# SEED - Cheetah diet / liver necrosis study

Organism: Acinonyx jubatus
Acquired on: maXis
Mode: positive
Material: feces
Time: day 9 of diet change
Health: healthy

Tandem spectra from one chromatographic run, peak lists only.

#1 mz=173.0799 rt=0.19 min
productMz:84.960; h:100 / productMz:87.994; h:18 / productMz:88.991; h:18 /
productMz:86.992; h:11 / productMz:70.980; h:11 / productMz:68.982; h:10 /
productMz:105.004; h:9 / productMz:69.984; h:9 / productMz:107.000; h:9 /
productMz:88.952; h:7 / productMz:106.005; h:5 / productMz:111.008; h:4 /
productMz:102.971; h:4 / productMz:110.006; h:4

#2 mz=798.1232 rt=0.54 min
productMz:177.102; h:100 / productMz:160.076; h:84 / productMz:161.079; h:16 /
productMz:178.105; h:11 / productMz:622.028; h:8 / productMz:159.092; h:2

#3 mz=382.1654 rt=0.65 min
productMz:202.039; h:100 / productMz:184.028; h:96 / productMz:220.050; h:47 /
productMz:283.097; h:15 / productMz:185.032; h:9 / productMz:156.032; h:9 /
productMz:174.044; h:8 / productMz:84.959; h:6 / productMz:203.044; h:5 /
productMz:138.023; h:4 / productMz:284.098; h:4 / productMz:166.061; h:3 /
productMz:140.069; h:2 / productMz:255.099; h:2

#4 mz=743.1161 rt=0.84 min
productMz:622.029; h:100 / productMz:105.070; h:15 / productMz:122.096; h:15 /
productMz:623.034; h:14 / productMz:644.013; h:3 / productMz:540.009; h:2 /
productMz:624.037; h:2

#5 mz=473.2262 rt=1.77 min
productMz:223.071; h:100 / productMz:195.076; h:41 / productMz:116.070; h:13 /
productMz:294.143; h:13 / productMz:224.076; h:10 / productMz:322.142; h:7 /
productMz:213.085; h:4 / productMz:232.140; h:4 / productMz:196.085; h:4

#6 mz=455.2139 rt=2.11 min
productMz:223.071; h:100 / productMz:195.077; h:72 / productMz:116.070; h:16 /
productMz:224.074; h:13 / productMz:294.144; h:10 / productMz:196.079; h:5 /
productMz:213.087; h:3 / productMz:322.139; h:3 / productMz:323.139; h:3

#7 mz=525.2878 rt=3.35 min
productMz:525.289; h:100 / productMz:120.082; h:10 / productMz:70.065; h:10 /
productMz:86.097; h:6 / productMz:257.143; h:5 / productMz:436.142; h:5 /
productMz:215.136; h:5

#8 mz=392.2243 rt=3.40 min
productMz:120.081; h:100 / productMz:165.103; h:15 / productMz:130.086; h:14 /
productMz:121.084; h:11 / productMz:294.178; h:11 / productMz:212.103; h:8 /
productMz:84.080; h:7 / productMz:147.113; h:7 / productMz:186.088; h:7 /
productMz:215.141; h:7 / productMz:187.145; h:6 / productMz:129.104; h:6 /
productMz:230.112; h:5 / productMz:194.091; h:5

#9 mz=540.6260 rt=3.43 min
productMz:120.080; h:100 / productMz:215.138; h:25 / productMz:267.150; h:20 /
productMz:513.314; h:17 / productMz:199.106; h:13 / productMz:249.126; h:9 /
productMz:491.275; h:9 / productMz:121.085; h:9 / productMz:129.103; h:9 /
productMz:277.119; h:9 / productMz:226.120; h:8 / productMz:295.144; h:7 /
productMz:514.316; h:6 / productMz:491.776; h:6

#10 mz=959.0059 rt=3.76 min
productMz:430.230; h:100 / productMz:431.228; h:21 / productMz:313.151; h:13 /
productMz:295.143; h:11 / productMz:246.145; h:10 / productMz:262.120; h:8 /
productMz:216.096; h:7 / productMz:543.316; h:7 / productMz:412.218; h:7 /
productMz:375.205; h:6 / productMz:758.412; h:6 / productMz:959.011; h:6 /
productMz:234.131; h:6 / productMz:333.177; h:6

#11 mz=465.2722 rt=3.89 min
productMz:344.174; h:100 / productMz:241.130; h:25 / productMz:465.269; h:20 /
productMz:285.158; h:18 / productMz:343.165; h:18 / productMz:345.177; h:17 /
productMz:170.091; h:11 / productMz:224.104; h:8 / productMz:271.145; h:8 /
productMz:197.138; h:7 / productMz:109.075; h:4 / productMz:153.065; h:4 /
productMz:180.106; h:4 / productMz:286.163; h:3

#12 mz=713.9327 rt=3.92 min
productMz:213.159; h:100 / productMz:185.166; h:54 / productMz:326.246; h:51 /
productMz:501.277; h:30 / productMz:86.097; h:25 / productMz:501.776; h:18 /
productMz:327.249; h:15 / productMz:70.066; h:14 / productMz:214.162; h:11 /
productMz:226.119; h:11 / productMz:340.165; h:10 / productMz:227.174; h:8 /
productMz:492.761; h:8 / productMz:425.318; h:7

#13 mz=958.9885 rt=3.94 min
productMz:430.230; h:100 / productMz:431.232; h:22 / productMz:295.144; h:19 /
productMz:313.150; h:16 / productMz:246.144; h:14 / productMz:228.137; h:12 /
productMz:333.179; h:12 / productMz:375.205; h:10 / productMz:543.311; h:9 /
productMz:216.096; h:9 / productMz:229.121; h:8 / productMz:262.118; h:5 /
productMz:413.203; h:5 / productMz:234.124; h:5

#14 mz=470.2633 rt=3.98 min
productMz:345.180; h:100 / productMz:344.174; h:28 / productMz:470.264; h:24 /
productMz:346.184; h:15 / productMz:110.071; h:12 / productMz:166.087; h:9 /
productMz:180.103; h:8 / productMz:285.160; h:8 / productMz:468.302; h:7 /
productMz:327.171; h:6 / productMz:329.037; h:5 / productMz:150.057; h:5 /
productMz:311.029; h:5 / productMz:343.164; h:5

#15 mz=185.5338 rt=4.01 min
productMz:174.026; h:100 / productMz:165.020; h:41 / productMz:156.015; h:27 /
productMz:152.061; h:24 / productMz:147.010; h:23 / productMz:183.031; h:15 /
productMz:181.064; h:9 / productMz:138.005; h:8 / productMz:137.022; h:8 /
productMz:84.962; h:6 / productMz:160.028; h:5

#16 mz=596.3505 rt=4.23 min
productMz:344.172; h:100 / productMz:345.176; h:65 / productMz:343.166; h:49 /
productMz:470.265; h:42 / productMz:593.332; h:27 / productMz:468.251; h:18 /
productMz:469.255; h:17 / productMz:471.268; h:12 / productMz:594.338; h:12 /
productMz:346.181; h:8 / productMz:596.351; h:7 / productMz:285.161; h:2 /
productMz:126.092; h:2

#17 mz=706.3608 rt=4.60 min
productMz:458.207; h:100 / productMz:459.214; h:52 / productMz:706.358; h:49 /
productMz:644.008; h:10 / productMz:582.279; h:9 / productMz:460.217; h:8 /
productMz:511.275; h:7 / productMz:584.297; h:7 / productMz:583.286; h:5 /
productMz:457.265; h:5 / productMz:180.099; h:5

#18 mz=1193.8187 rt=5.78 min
productMz:413.266; h:100 / productMz:414.270; h:29 / productMz:803.542; h:12 /
productMz:804.549; h:5 / productMz:415.275; h:4 / productMz:411.250; h:3 /
productMz:431.279; h:2

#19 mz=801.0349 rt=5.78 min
productMz:411.251; h:100 / productMz:413.266; h:74 / productMz:412.254; h:27 /
productMz:414.270; h:17 / productMz:409.250; h:2 / productMz:391.286; h:2 /
productMz:431.278; h:2

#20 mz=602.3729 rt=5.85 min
productMz:426.252; h:100 / productMz:408.241; h:61 / productMz:426.755; h:57 /
productMz:408.742; h:38 / productMz:445.228; h:36 / productMz:427.214; h:31 /
productMz:417.243; h:26 / productMz:427.259; h:22 / productMz:325.253; h:19 /
productMz:409.244; h:14 / productMz:371.257; h:12 / productMz:411.251; h:11 /
productMz:417.755; h:11 / productMz:326.263; h:10

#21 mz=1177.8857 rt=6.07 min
productMz:357.279; h:100 / productMz:358.283; h:27 / productMz:375.290; h:18 /
productMz:785.592; h:12 / productMz:786.596; h:7 / productMz:339.268; h:6 /
productMz:376.293; h:5 / productMz:359.286; h:3 / productMz:373.275; h:3 /
productMz:767.584; h:2

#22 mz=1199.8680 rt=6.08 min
productMz:415.282; h:100 / productMz:413.267; h:80 / productMz:414.271; h:25 /
productMz:416.286; h:25 / productMz:807.575; h:15 / productMz:433.293; h:11 /
productMz:808.579; h:9 / productMz:417.289; h:4 / productMz:434.297; h:3 /
productMz:805.556; h:3 / productMz:809.580; h:2

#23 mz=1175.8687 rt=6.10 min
productMz:357.279; h:100 / productMz:358.283; h:26 / productMz:373.275; h:22 /
productMz:355.264; h:14 / productMz:375.289; h:14 / productMz:783.575; h:10 /
productMz:374.279; h:7 / productMz:339.269; h:6 / productMz:356.270; h:5 /
productMz:784.579; h:4 / productMz:785.591; h:4 / productMz:359.287; h:4 /
productMz:376.293; h:3 / productMz:765.566; h:3

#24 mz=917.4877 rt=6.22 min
productMz:917.489; h:100 / productMz:169.048; h:2

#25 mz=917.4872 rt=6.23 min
productMz:917.489; h:100

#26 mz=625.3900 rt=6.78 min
productMz:622.029; h:100 / productMz:623.032; h:25 / productMz:540.007; h:12 /
productMz:625.392; h:10 / productMz:477.990; h:4 / productMz:558.019; h:3 /
productMz:455.991; h:3 / productMz:475.996; h:3 / productMz:393.971; h:2

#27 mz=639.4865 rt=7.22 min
productMz:357.231; h:100 / productMz:339.221; h:76 / productMz:375.243; h:40 /
productMz:639.485; h:29 / productMz:321.210; h:20 / productMz:340.224; h:16 /
productMz:358.236; h:13 / productMz:376.246; h:8 / productMz:322.211; h:5 /
productMz:359.238; h:2 / productMz:283.261; h:2

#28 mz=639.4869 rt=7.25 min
productMz:357.231; h:100 / productMz:339.221; h:89 / productMz:375.243; h:51 /
productMz:639.487; h:33 / productMz:358.233; h:21 / productMz:321.212; h:20 /
productMz:340.223; h:15 / productMz:376.245; h:7 / productMz:341.229; h:6 /
productMz:357.178; h:5 / productMz:361.227; h:5 / productMz:322.216; h:5 /
productMz:311.293; h:4 / productMz:339.159; h:3

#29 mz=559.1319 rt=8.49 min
productMz:559.131; h:100 / productMz:357.066; h:6 / productMz:299.064; h:5 /
productMz:225.058; h:4 / productMz:73.047; h:3 / productMz:287.004; h:3 /
productMz:300.064; h:3 / productMz:268.995; h:3 / productMz:281.052; h:3 /
productMz:224.066; h:3 / productMz:267.998; h:3

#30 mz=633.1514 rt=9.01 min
productMz:633.151; h:100 / productMz:357.070; h:8 / productMz:283.262; h:4 /
productMz:356.073; h:3 / productMz:223.067; h:3 / productMz:358.076; h:3 /
productMz:373.100; h:3 / productMz:355.068; h:3 / productMz:301.056; h:3 /
productMz:311.284; h:3 / productMz:207.035; h:2 / productMz:225.059; h:2 /
productMz:267.993; h:2 / productMz:343.016; h:2

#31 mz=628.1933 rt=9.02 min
productMz:355.069; h:100 / productMz:223.063; h:52 / productMz:299.061; h:42 /
productMz:356.071; h:39 / productMz:285.010; h:35 / productMz:359.027; h:27 /
productMz:371.099; h:27 / productMz:225.044; h:24 / productMz:266.999; h:20 /
productMz:357.068; h:19 / productMz:281.053; h:17 / productMz:300.064; h:13 /
productMz:372.100; h:12 / productMz:149.046; h:11

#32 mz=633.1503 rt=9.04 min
productMz:633.150; h:100 / productMz:357.067; h:8 / productMz:355.070; h:5 /
productMz:223.065; h:4 / productMz:356.071; h:4 / productMz:301.060; h:3 /
productMz:299.065; h:3 / productMz:225.064; h:3 / productMz:287.010; h:2 /
productMz:361.023; h:2 / productMz:300.062; h:2 / productMz:225.047; h:2 /
productMz:285.010; h:2 / productMz:268.994; h:1

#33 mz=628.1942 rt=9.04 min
productMz:355.070; h:100 / productMz:223.063; h:58 / productMz:299.061; h:36 /
productMz:356.071; h:35 / productMz:285.012; h:33 / productMz:371.103; h:24 /
productMz:281.052; h:20 / productMz:359.028; h:18 / productMz:357.065; h:18 /
productMz:225.043; h:16 / productMz:300.065; h:14 / productMz:266.999; h:14 /
productMz:429.085; h:14 / productMz:224.064; h:13

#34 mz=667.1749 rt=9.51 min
productMz:359.028; h:100 / productMz:311.294; h:81 / productMz:341.018; h:64 /
productMz:360.029; h:39 / productMz:355.070; h:35 / productMz:149.046; h:34 /
productMz:225.044; h:25 / productMz:429.087; h:24 / productMz:239.097; h:22 /
productMz:342.015; h:21 / productMz:221.085; h:21 / productMz:361.028; h:19 /
productMz:167.055; h:18 / productMz:430.089; h:18

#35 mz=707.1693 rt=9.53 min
productMz:707.169; h:100 / productMz:355.071; h:6 / productMz:357.071; h:6 /
productMz:361.025; h:4 / productMz:356.070; h:3 / productMz:299.065; h:3 /
productMz:223.066; h:3 / productMz:281.052; h:2 / productMz:285.011; h:2 /
productMz:225.042; h:2 / productMz:343.014; h:2 / productMz:432.085; h:2 /
productMz:225.064; h:2 / productMz:360.030; h:2

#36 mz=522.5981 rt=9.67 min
productMz:522.599; h:100 / productMz:298.346; h:7

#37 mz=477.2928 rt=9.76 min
productMz:253.042; h:100 / productMz:309.105; h:54 / productMz:365.167; h:48 /
productMz:310.109; h:15 / productMz:80.948; h:13 / productMz:254.047; h:11 /
productMz:147.116; h:11 / productMz:366.170; h:10 / productMz:138.907; h:9 /
productMz:271.061; h:8 / productMz:462.265; h:7 / productMz:307.104; h:7 /
productMz:461.257; h:6 / productMz:296.328; h:6

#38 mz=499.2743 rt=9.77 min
productMz:499.275; h:100 / productMz:184.888; h:8 / productMz:284.815; h:8 /
productMz:164.917; h:7

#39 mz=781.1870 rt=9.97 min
productMz:781.187; h:100 / productMz:355.068; h:11 / productMz:356.069; h:10 /
productMz:357.071; h:10 / productMz:299.063; h:5 / productMz:223.065; h:5 /
productMz:373.098; h:5 / productMz:285.010; h:4 / productMz:301.061; h:4 /
productMz:300.067; h:4 / productMz:361.028; h:4 / productMz:225.062; h:4 /
productMz:341.017; h:3 / productMz:431.087; h:3

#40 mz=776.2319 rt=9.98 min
productMz:355.070; h:100 / productMz:299.062; h:34 / productMz:356.072; h:33 /
productMz:371.101; h:32 / productMz:359.030; h:27 / productMz:223.064; h:24 /
productMz:357.069; h:19 / productMz:429.089; h:19 / productMz:341.019; h:18 /
productMz:281.051; h:16 / productMz:285.010; h:16 / productMz:225.044; h:12 /
productMz:430.091; h:11 / productMz:267.000; h:10

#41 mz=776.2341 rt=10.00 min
productMz:355.070; h:100 / productMz:359.028; h:47 / productMz:299.062; h:40 /
productMz:356.070; h:37 / productMz:223.064; h:33 / productMz:371.100; h:26 /
productMz:357.067; h:25 / productMz:429.088; h:25 / productMz:281.052; h:23 /
productMz:372.102; h:17 / productMz:300.065; h:17 / productMz:285.010; h:16 /
productMz:266.998; h:16 / productMz:149.046; h:15

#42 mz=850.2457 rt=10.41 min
productMz:355.071; h:100 / productMz:299.063; h:40 / productMz:371.102; h:39 /
productMz:356.071; h:37 / productMz:359.031; h:34 / productMz:223.064; h:24 /
productMz:357.069; h:20 / productMz:429.087; h:19 / productMz:281.051; h:16 /
productMz:372.101; h:14 / productMz:285.009; h:13 / productMz:430.087; h:13 /
productMz:431.084; h:11 / productMz:361.027; h:10

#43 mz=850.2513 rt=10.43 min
productMz:355.069; h:100 / productMz:371.101; h:44 / productMz:356.071; h:33 /
productMz:359.029; h:28 / productMz:299.064; h:26 / productMz:223.064; h:24 /
productMz:357.068; h:21 / productMz:429.088; h:20 / productMz:372.103; h:17 /
productMz:445.121; h:13 / productMz:281.053; h:12 / productMz:341.018; h:12 /
productMz:285.012; h:12 / productMz:267.000; h:10

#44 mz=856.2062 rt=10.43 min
productMz:856.207; h:100 / productMz:355.072; h:37 / productMz:357.067; h:28 /
productMz:356.069; h:23 / productMz:299.066; h:13 / productMz:431.093; h:11 /
productMz:359.029; h:11 / productMz:285.010; h:10 / productMz:358.068; h:9 /
productMz:361.031; h:9 / productMz:371.098; h:8 / productMz:223.060; h:8 /
productMz:360.036; h:7 / productMz:281.056; h:7

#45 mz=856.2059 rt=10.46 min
productMz:856.206; h:100 / productMz:356.072; h:31 / productMz:299.063; h:21 /
productMz:357.068; h:21 / productMz:355.070; h:18 / productMz:358.071; h:14 /
productMz:281.052; h:10 / productMz:431.095; h:10 / productMz:301.063; h:10 /
productMz:361.025; h:9 / productMz:190.904; h:8 / productMz:430.085; h:8 /
productMz:360.031; h:7 / productMz:432.088; h:7

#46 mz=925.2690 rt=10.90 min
productMz:355.070; h:100 / productMz:371.100; h:50 / productMz:429.089; h:35 /
productMz:356.071; h:35 / productMz:359.030; h:33 / productMz:299.062; h:21 /
productMz:357.069; h:19 / productMz:223.063; h:17 / productMz:445.119; h:15 /
productMz:430.090; h:14 / productMz:285.010; h:14 / productMz:281.052; h:13 /
productMz:922.005; h:12 / productMz:372.103; h:12

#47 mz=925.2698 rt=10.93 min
productMz:355.071; h:100 / productMz:371.100; h:34 / productMz:429.089; h:30 /
productMz:359.029; h:27 / productMz:356.072; h:26 / productMz:299.061; h:23 /
productMz:223.064; h:17 / productMz:445.118; h:15 / productMz:372.103; h:15 /
productMz:357.069; h:14 / productMz:360.027; h:13 / productMz:430.086; h:12 /
productMz:922.014; h:12 / productMz:281.052; h:11

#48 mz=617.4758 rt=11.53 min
productMz:559.519; h:100 / productMz:560.517; h:30 / productMz:615.583; h:14 /
productMz:540.005; h:9 / productMz:561.526; h:6 / productMz:455.984; h:5 /
productMz:558.006; h:4 / productMz:477.992; h:3

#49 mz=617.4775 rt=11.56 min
productMz:559.517; h:100 / productMz:560.524; h:39 / productMz:540.007; h:14 /
productMz:615.575; h:14 / productMz:561.524; h:9 / productMz:558.026; h:7 /
productMz:475.996; h:5 / productMz:477.993; h:4 / productMz:559.437; h:4 /
productMz:292.925; h:4 / productMz:413.975; h:3 / productMz:455.988; h:3 /
productMz:216.919; h:3 / productMz:562.527; h:3

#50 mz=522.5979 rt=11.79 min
productMz:522.601; h:100 / productMz:158.963; h:13 / productMz:80.950; h:9 /
productMz:90.978; h:8 / productMz:82.946; h:6 / productMz:216.925; h:5 /
productMz:90.958; h:5
